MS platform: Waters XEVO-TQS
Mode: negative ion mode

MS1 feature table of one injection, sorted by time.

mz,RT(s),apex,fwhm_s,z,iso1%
326.807,544,1.5e7,20,-,-
749.998,544,1.5e7,12,-,-
750.318,544,1.5e7,12,-,-
749.934,544,1.5e7,16,-,-
327.448,544,1.3e7,10,-,-
340.702,544,1.3e7,16,-,-
312.913,544,9.4e6,12,-,-
62.211,547,3.3e7,43,-,-
723.750,547,3.3e7,14,-,-
748.846,547,3.2e7,27,-,-
724.006,547,3.2e7,18,-,-
724.135,547,3.2e7,14,-,-
724.071,547,3.1e7,14,-,-
749.358,547,3.1e7,22,-,-
722.918,547,2.9e7,14,-,-
749.486,547,2.8e7,20,-,-
724.391,547,2.6e7,16,-,-
749.742,547,2.5e7,14,-,-
724.327,547,2.3e7,12,-,-
724.647,547,2.0e7,12,-,-
722.854,547,1.9e7,10,-,-
750.190,547,1.6e7,16,-,-
224.613,547,1.3e7,12,-,-
313.105,547,1.2e7,10,-,-
724.455,549,2.3e7,12,-,-
749.870,549,1.8e7,14,-,-
750.254,549,1.5e7,14,-,-
750.446,549,1.4e7,10,-,-
850.122,551,2.8e7,27,-,-
850.059,551,2.7e7,27,-,-
774.837,551,1.9e7,10,-,-
775.285,551,1.5e7,10,-,-
828.356,551,1.3e7,8,-,-
155.647,551,1.3e7,37,-,-
803.389,551,1.1e7,20,-,-
772.981,553,3.4e7,16,-,-
774.389,553,3.4e7,16,-,-
850.187,553,3.4e7,27,-,-
772.917,553,3.3e7,12,-,-
850.315,553,3.3e7,27,-,-
699.743,553,3.3e7,8,-,-
699.871,553,3.1e7,8,-,-
774.453,553,2.9e7,18,-,-
699.999,553,2.9e7,8,-,-
698.975,553,2.8e7,10,-,-
699.935,553,2.8e7,8,-,-
774.517,553,2.7e7,14,-,-
700.319,553,2.7e7,8,-,-
774.645,553,2.6e7,14,-,-
774.581,553,2.6e7,12,-,-
849.995,553,2.2e7,24,-,-
774.709,553,2.2e7,12,-,-
700.063,553,2.2e7,8,-,-
775.029,553,2.1e7,12,-,-
775.157,553,1.9e7,8,-,-
774.773,553,1.9e7,14,-,-
849.930,553,1.8e7,20,-,-
157.696,553,1.8e7,10,-,-
772.853,553,1.8e7,10,-,-
775.221,553,1.7e7,10,-,-
774.901,553,1.7e7,10,-,-
774.965,553,1.6e7,10,-,-
805.566,553,1.6e7,20,-,-
832.710,553,1.5e7,8,-,-
156.095,553,1.5e7,18,-,-
775.413,553,1.5e7,8,-,-
157.952,553,1.5e7,20,-,-
155.518,553,1.5e7,35,-,-
775.605,553,1.4e7,8,-,-
828.420,553,1.4e7,10,-,-
158.016,553,1.4e7,35,-,-
157.632,553,1.4e7,20,-,-
828.548,553,1.4e7,8,-,-
155.583,553,1.3e7,31,-,-
157.760,553,1.3e7,14,-,-
828.485,553,1.3e7,8,-,-
805.630,553,1.3e7,10,-,-
157.824,553,1.2e7,33,-,-
775.478,553,1.1e7,8,-,-
803.453,553,1.0e7,16,-,-
155.454,553,1.0e7,14,-,-
766.515,555,3.0e7,8,-,-
766.259,555,3.0e7,8,-,-
762.994,555,2.9e7,8,-,-
766.387,555,2.7e7,8,-,-
766.323,555,2.7e7,8,-,-
766.451,555,2.7e7,8,-,-
761.906,555,2.7e7,8,-,-
766.131,555,2.5e7,8,-,-
766.579,555,2.5e7,10,-,-
762.866,555,2.4e7,10,-,-
763.378,555,2.4e7,10,-,-
766.195,555,2.4e7,8,-,-
766.067,555,2.3e7,6,-,-
742.892,555,2.3e7,6,-,-
766.643,555,2.2e7,6,-,-
763.442,555,2.2e7,16,-,-
766.707,555,2.2e7,8,-,-
743.340,555,1.8e7,8,-,-
743.276,555,1.8e7,8,-,-
767.155,555,1.8e7,6,-,-
763.570,555,1.7e7,12,-,-
766.963,555,1.7e7,8,-,-
766.899,555,1.7e7,6,-,-
743.020,555,1.7e7,14,-,-
743.212,555,1.7e7,6,-,-
743.404,555,1.7e7,8,-,-
743.148,555,1.6e7,8,-,-
834.950,555,1.4e7,8,-,-
834.566,557,2.2e7,10,-,-
834.694,557,1.6e7,12,-,-
835.398,557,1.3e7,8,-,-
835.334,557,1.2e7,8,-,-
178.636,561,7.6e6,8,-,-
179.212,561,7.0e6,8,-,-
224.549,561,6.8e6,8,-,-
810.367,561,6.4e6,12,-,-
224.933,561,6.2e6,8,-,-
224.997,561,5.8e6,12,-,-
224.677,561,5.4e6,8,-,-
180.621,561,4.9e6,8,-,-
224.613,561,4.9e6,12,-,-
226.854,561,4.7e6,8,-,-
225.061,561,4.6e6,10,-,-
226.470,561,4.6e6,8,-,-
226.534,561,4.5e6,8,-,-
226.662,561,4.4e6,8,-,-
227.046,561,4.4e6,8,-,-
212.703,561,4.4e6,10,-,-
224.421,561,4.3e6,8,-,-
224.357,561,4.2e6,8,-,-
810.816,561,4.1e6,10,-,-
226.918,561,4.0e6,18,-,-
212.895,561,3.9e6,8,-,-
226.726,561,3.8e6,8,-,-
180.877,561,3.6e6,10,-,-
180.557,561,3.4e6,8,-,-
132.785,563,3.3e7,8,-,-
134.770,563,3.2e7,10,-,-
135.026,563,3.1e7,10,-,-
135.090,563,3.1e7,8,-,-
134.642,563,3.0e7,8,-,-
132.913,563,2.9e7,8,-,-
134.706,563,2.9e7,8,-,-
133.041,563,2.9e7,8,-,-
132.849,563,2.9e7,10,-,-
134.578,563,2.8e7,8,-,-
132.977,563,2.8e7,10,-,-
132.593,563,2.8e7,8,-,-
132.721,563,2.8e7,10,-,-
134.450,563,2.8e7,10,-,-
132.657,563,2.7e7,10,-,-
134.514,563,2.6e7,10,-,-
174.922,563,2.5e7,8,-,-
133.105,563,2.3e7,10,-,-
174.794,563,2.3e7,8,-,-
135.154,563,2.3e7,8,-,-
174.986,563,2.3e7,8,-,-
132.529,563,2.3e7,10,-,-
174.858,563,2.1e7,8,-,-
133.169,563,2.0e7,8,-,-
132.465,563,2.0e7,10,-,-
175.114,563,2.0e7,8,-,-
134.386,563,1.9e7,8,-,-
132.401,563,1.9e7,10,-,-
175.178,563,1.9e7,8,-,-
175.050,563,1.9e7,8,-,-
135.218,563,1.7e7,8,-,-
174.666,563,1.7e7,8,-,-
190.867,563,1.5e7,8,-,-
175.306,563,1.5e7,8,-,-
175.242,563,1.5e7,8,-,-
174.602,563,1.5e7,8,-,-
174.538,563,1.5e7,8,-,-
132.337,563,1.4e7,10,-,-
190.803,563,1.4e7,6,-,-
137.075,563,1.3e7,8,-,-
190.995,563,1.3e7,8,-,-
190.931,563,1.3e7,8,-,-
191.059,563,1.3e7,8,-,-
136.947,563,1.3e7,8,-,-
136.435,563,1.3e7,10,-,-
133.233,563,1.2e7,10,-,-
136.627,563,1.2e7,10,-,-
190.611,563,1.2e7,8,-,-
159.873,563,1.2e7,8,-,-
136.691,563,1.2e7,10,-,-
159.681,563,1.2e7,10,-,-
137.011,563,1.2e7,10,-,-
134.322,563,1.2e7,10,-,-
159.745,563,1.1e7,6,-,-
136.755,563,1.1e7,10,-,-
159.553,563,1.1e7,10,-,-
137.204,563,1.1e7,6,-,-
136.563,563,1.1e7,8,-,-
160.001,563,1.1e7,8,-,-
190.547,563,1.1e7,8,-,-
159.617,563,1.1e7,6,-,-
136.819,563,1.1e7,10,-,-
136.883,563,1.0e7,10,-,-
159.809,563,9.8e6,8,-,-
160.065,563,9.7e6,6,-,-
137.139,563,9.3e6,8,-,-
234.346,563,8.6e6,8,-,-
160.129,563,8.6e6,6,-,-
146.745,563,8.4e6,8,-,-
224.805,563,8.3e6,8,-,-
178.828,563,8.0e6,8,-,-
136.499,563,7.9e6,12,-,-
161.538,563,7.8e6,6,-,-
135.346,563,7.8e6,10,-,-
161.858,563,7.3e6,6,-,-
161.922,563,7.3e6,8,-,-
178.700,563,7.3e6,8,-,-
146.937,563,7.2e6,8,-,-
147.001,563,7.2e6,6,-,-
178.572,563,7.0e6,10,-,-
234.282,563,6.6e6,8,-,-
178.444,563,6.5e6,8,-,-
810.431,563,6.0e6,12,-,-
178.508,563,5.9e6,8,-,-
159.425,563,5.8e6,10,-,-
147.258,563,5.7e6,8,-,-
224.869,563,5.6e6,12,-,-
133.297,563,5.5e6,8,-,-
224.741,563,5.4e6,10,-,-
224.485,563,5.1e6,10,-,-
226.982,563,5.0e6,8,-,-
178.380,563,4.9e6,8,-,-
180.813,563,4.9e6,8,-,-
810.111,563,4.6e6,12,-,-
241.070,563,4.5e6,14,-,-
247.537,563,4.5e6,8,-,-
225.189,563,4.1e6,10,-,-
241.262,563,4.0e6,14,-,-
811.200,563,3.9e6,12,-,-
180.749,563,3.8e6,8,-,-
180.941,563,3.6e6,8,-,-
248.049,563,3.3e6,8,-,-
255.541,563,2.8e6,12,-,-
255.349,563,2.7e6,20,-,-
225.254,563,2.2e6,16,-,-
234.666,565,1.6e7,8,-,-
232.489,565,1.5e7,8,-,-
232.617,565,1.3e7,8,-,-
232.809,565,1.3e7,8,-,-
232.553,565,1.3e7,8,-,-
232.425,565,1.3e7,8,-,-
232.681,565,1.2e7,8,-,-
135.282,565,1.2e7,8,-,-
232.745,565,1.2e7,10,-,-
232.874,565,1.2e7,10,-,-
234.923,565,1.2e7,8,-,-
234.987,565,1.2e7,8,-,-
234.538,565,1.1e7,8,-,-
233.066,565,1.1e7,8,-,-
233.002,565,1.1e7,10,-,-
232.938,565,1.1e7,10,-,-
234.795,565,1.1e7,10,-,-
234.602,565,1.1e7,8,-,-
234.474,565,1.0e7,10,-,-
230.760,565,1.0e7,8,-,-
232.361,565,9.8e6,8,-,-
235.051,565,9.6e6,12,-,-
234.859,565,9.4e6,8,-,-
159.937,565,9.2e6,8,-,-
235.115,565,9.2e6,8,-,-
230.568,565,9.1e6,8,-,-
234.731,565,8.9e6,12,-,-
232.297,565,8.6e6,8,-,-
230.824,565,8.5e6,8,-,-
159.489,565,8.5e6,10,-,-
230.632,565,8.2e6,8,-,-
231.017,565,7.8e6,10,-,-
234.410,565,7.7e6,10,-,-
230.440,565,7.7e6,8,-,-
161.474,565,7.5e6,8,-,-
230.376,565,7.4e6,8,-,-
233.130,565,7.1e6,10,-,-
235.179,565,6.7e6,10,-,-
236.459,565,6.5e6,10,-,-
235.243,565,4.9e6,8,-,-
233.258,565,4.9e6,12,-,-
62.211,565,4.6e6,14,-,-
233.194,565,4.6e6,10,-,-
236.844,565,4.4e6,12,-,-
236.972,565,4.3e6,14,-,-
236.395,565,4.0e6,10,-,-
236.780,565,4.0e6,10,-,-
255.477,565,4.0e6,14,-,-
236.716,565,3.9e6,12,-,-
236.587,565,3.3e6,14,-,-
811.648,565,3.0e6,12,-,-
255.285,567,2.9e6,18,-,-
61.635,569,5.7e6,18,-,-
240.878,569,5.2e6,14,-,-
241.198,569,5.1e6,16,-,-
240.429,569,5.1e6,14,-,-
240.493,569,4.3e6,14,-,-
240.686,569,4.1e6,18,-,-
61.507,569,4.1e6,20,-,-
241.134,569,3.3e6,16,-,-
242.863,569,3.2e6,12,-,-
242.927,569,3.0e6,12,-,-
316.947,569,2.1e6,14,-,-
62.083,571,5.2e6,22,-,-
240.558,571,5.2e6,14,-,-
240.750,571,5.2e6,12,-,-
238.765,571,4.6e6,6,-,-
237.548,571,3.9e6,8,-,-
238.508,571,3.5e6,10,-,-
237.420,571,3.1e6,18,-,-
240.365,571,2.9e6,10,-,-
238.893,571,2.9e6,10,-,-
238.701,571,2.8e6,8,-,-
237.164,571,2.8e6,10,-,-
239.021,571,2.7e6,8,-,-
239.597,571,2.3e6,14,-,-
237.484,573,3.7e6,8,-,-
238.188,573,2.8e6,10,-,-
242.735,573,2.4e6,8,-,-
173.065,573,2.3e6,12,-,-
239.277,573,2.3e6,16,-,-
239.405,573,1.8e6,8,-,-
283.395,573,1.6e6,22,-,-
243.247,573,1.2e6,10,-,-
243.055,575,2.5e6,10,-,-
283.523,575,1.9e6,20,-,-
237.804,579,3.5e6,14,-,-
272.382,585,1.2e6,10,-,-
190.611,589,4.0e6,18,-,-
190.803,593,4.7e6,14,-,-
